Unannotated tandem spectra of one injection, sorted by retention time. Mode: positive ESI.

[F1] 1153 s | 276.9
strong (>30%): 109.7 136.9 167.2 171.1 180.9 194.0 198.9 203.9 216.9 217.9 225.5 231.7 235.0 251.4 258.0 268.9 276.6
medium (5-30%): 195.0 198.9 199.0 244.4 264.0

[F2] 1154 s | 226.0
strong (>30%): 46.7 85.0 96.3 111.6 128.1 149.0 150.1 157.0 162.9 167.0 169.0 175.0 177.0 178.8 185.0 192.1 201.0 201.9 207.6 208.0 212.6 212.9

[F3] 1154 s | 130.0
strong (>30%): 89.5 103.8 116.9 118.0 130.0 130.2
medium (5-30%): 110.7 126.0
weak (<5%): 53.1

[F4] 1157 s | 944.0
strong (>30%): 801.2 842.8 944.0
medium (5-30%): 168.5 464.3 751.7 828.6 847.3 871.6 929.4 943.9
weak (<5%): 79.5 152.9

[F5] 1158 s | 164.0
strong (>30%): 116.0 125.0 126.0 129.1 130.6 134.0 140.1
medium (5-30%): 89.0 101.0 107.0 121.0 121.5 121.5 122.0 128.6 133.5 136.0 139.5 143.0 149.1 151.0 164.0

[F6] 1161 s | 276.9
strong (>30%): 216.9 235.0 237.0
medium (5-30%): 56.3 99.9 136.9 137.0 147.8 198.9 198.9 199.0 200.9 207.9 212.9 225.3 246.4 247.1 247.5 256.0 258.0 260.9 276.9

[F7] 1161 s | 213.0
strong (>30%): 107.0 107.4 125.0 126.0 134.0 134.5 143.0 145.0 155.4 173.0 177.0 185.0 191.0 191.6 191.9 202.9 210.0 213.2
medium (5-30%): 134.9 171.0 174.0 186.0

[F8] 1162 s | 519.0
strong (>30%): 452.8 498.5 507.5 511.0 519.3
medium (5-30%): 187.2 336.8 371.4 373.8 379.9 416.8 422.8 430.9 452.0 463.8 480.5 487.0 489.1 489.5 498.6 508.0 519.0

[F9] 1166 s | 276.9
strong (>30%): 235.0 236.9
medium (5-30%): 71.5 128.5 155.0 177.1 190.4 198.9 199.0 216.9 216.9 220.0 232.1 242.9 244.6 245.1 247.9 253.9 258.0 258.4 260.9 262.4

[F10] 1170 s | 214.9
strong (>30%): 51.2 89.0 99.0 107.0 125.0 126.5 139.0 142.1 146.0 147.0 157.0 165.0 167.0 167.0 181.5 182.9 184.1 191.9 195.0 200.9 208.0 213.0

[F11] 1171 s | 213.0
strong (>30%): 98.0 107.0 116.0 125.0 125.0 134.0 134.5 135.1 135.9 143.0 164.0 165.0 167.0 173.0 178.5 180.5 183.0 185.0 191.9 198.0 200.9 212.9

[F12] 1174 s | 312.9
strong (>30%): 189.0 198.0 270.9 276.9 281.9 292.4 294.9 303.2 303.4 308.9 311.4 312.9
medium (5-30%): 126.0 133.1 138.3 200.4 227.1 278.9 291.9 296.9 298.4 301.2

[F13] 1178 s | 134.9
strong (>30%): 61.9 72.2 89.0 98.0 106.9 107.0 115.2 116.0 116.1 116.9 117.0 125.0 126.0
medium (5-30%): 107.7 117.0 134.9

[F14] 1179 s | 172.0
strong (>30%): 59.7 70.9 107.0 107.5 108.0 125.0 125.5 130.0 133.0 134.0 134.9 135.9 137.3 143.0 143.5 149.0 153.0 157.0 158.1 159.0 163.0 164.0

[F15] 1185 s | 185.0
strong (>30%): 116.0 131.0 134.0 134.5 139.0 143.0 164.0 173.0
medium (5-30%): 90.9 102.0 107.0 114.5 115.0 125.0 127.6 134.1 134.1 145.1 155.0 171.0 173.5 185.0

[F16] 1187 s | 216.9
strong (>30%): 108.2 119.9 134.9 136.9 149.0 157.9 158.0 158.0 158.9 167.0 167.5 168.0 175.0 176.0 181.9 182.9 185.0 193.0 196.5 198.5 200.9 205.5

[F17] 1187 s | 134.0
strong (>30%): 107.0 116.0 134.0
medium (5-30%): 74.4 86.4 103.1 112.0 116.5 116.9 119.1 125.0 134.3

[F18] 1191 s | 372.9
strong (>30%): 88.2 128.6 134.9 198.0 249.2 249.9 262.9 266.9 279.9 283.1 283.1 283.4 299.1 300.4 311.0 320.9 334.9 336.9 337.9 341.5 354.9 358.3

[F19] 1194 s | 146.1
strong (>30%): 54.9 71.7 75.1 98.0 104.0 106.0 107.0 109.0 116.0 116.5 117.0 122.0 124.0 125.0 125.5 130.0 132.0 134.0 134.5 135.0 143.0 146.1

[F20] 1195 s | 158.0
strong (>30%): 88.9 89.4 107.0 116.0 116.5 117.0 125.0 126.0 126.5 134.0 134.5 135.0 143.0 143.5 144.0 145.0
medium (5-30%): 63.7 98.0 103.0 139.9 145.5 152.0

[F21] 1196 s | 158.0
strong (>30%): 107.0 134.0 143.0
medium (5-30%): 92.4 98.0 99.0 116.0 116.5 117.0 125.5 126.0 134.9 136.5 137.1 138.5 138.6 138.9 143.5 148.0 152.5 153.0 158.0

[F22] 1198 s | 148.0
strong (>30%): 52.3 87.5 89.0 96.0 99.4 104.0 106.0 106.1 116.1 117.0 124.0 125.0 128.1 130.0 134.0 134.5 137.0 137.5 141.1 143.0 144.0 148.1

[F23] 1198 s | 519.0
strong (>30%): 407.5 418.5 454.3 479.8 484.8 498.5 507.5 510.0
medium (5-30%): 331.7 339.5 357.2 364.3 434.2 450.9 451.6 465.8 471.8 489.5 494.1 499.0 508.0 510.5

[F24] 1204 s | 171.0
strong (>30%): 116.0 116.9 121.0 128.6 129.0 130.0 132.0 134.0 134.0 134.0 134.9 136.9 137.0 142.0 143.0 143.1 145.9 153.0 155.0 159.1 164.5 167.0

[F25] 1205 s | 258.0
strong (>30%): 133.1 135.0 155.9 164.9 176.9 181.0 191.0 198.9 199.0 200.0 217.9 224.9 225.6 228.9 231.9 231.9 234.9 236.9 237.9 252.9 254.0 257.9

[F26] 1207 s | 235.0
strong (>30%): 96.9 123.0 125.5 136.9 144.0 152.0 160.9 162.6 175.5 180.9 183.2 189.0 191.9 194.9 195.5 198.0 198.9 202.1 205.3 230.9 231.9 234.9

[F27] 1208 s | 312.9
strong (>30%): 115.1 215.1 224.9 236.9 258.9 261.9 264.9 276.9 288.9 292.9 294.9 296.9 297.4 312.9
medium (5-30%): 137.0 231.1 237.5 245.9 281.9 283.4 291.4 300.9

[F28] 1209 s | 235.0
strong (>30%): 47.0 90.3 105.1 105.6 143.0 151.0 153.0 160.0 166.9 182.9 185.9 192.0 194.0 197.0 198.9 200.5 204.9 208.9 212.0 227.0 231.9 235.0

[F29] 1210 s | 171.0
strong (>30%): 67.5 116.9 119.0 128.0 130.0 130.0 130.5 130.6 134.0 134.9 144.1 149.1 153.0 155.0 157.0 157.1 157.6 158.0 158.0 161.0 163.0 171.0

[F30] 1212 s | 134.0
strong (>30%): 51.2 107.0 107.0 109.5 115.0 116.0 117.0 130.1 134.0
medium (5-30%): 93.1 98.0 100.7 112.4 125.0 125.0 126.0

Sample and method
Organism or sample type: Mus musculus
Mass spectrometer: maXis
Sample: material: intestine
Project: Autism MIA mouse model 20140808
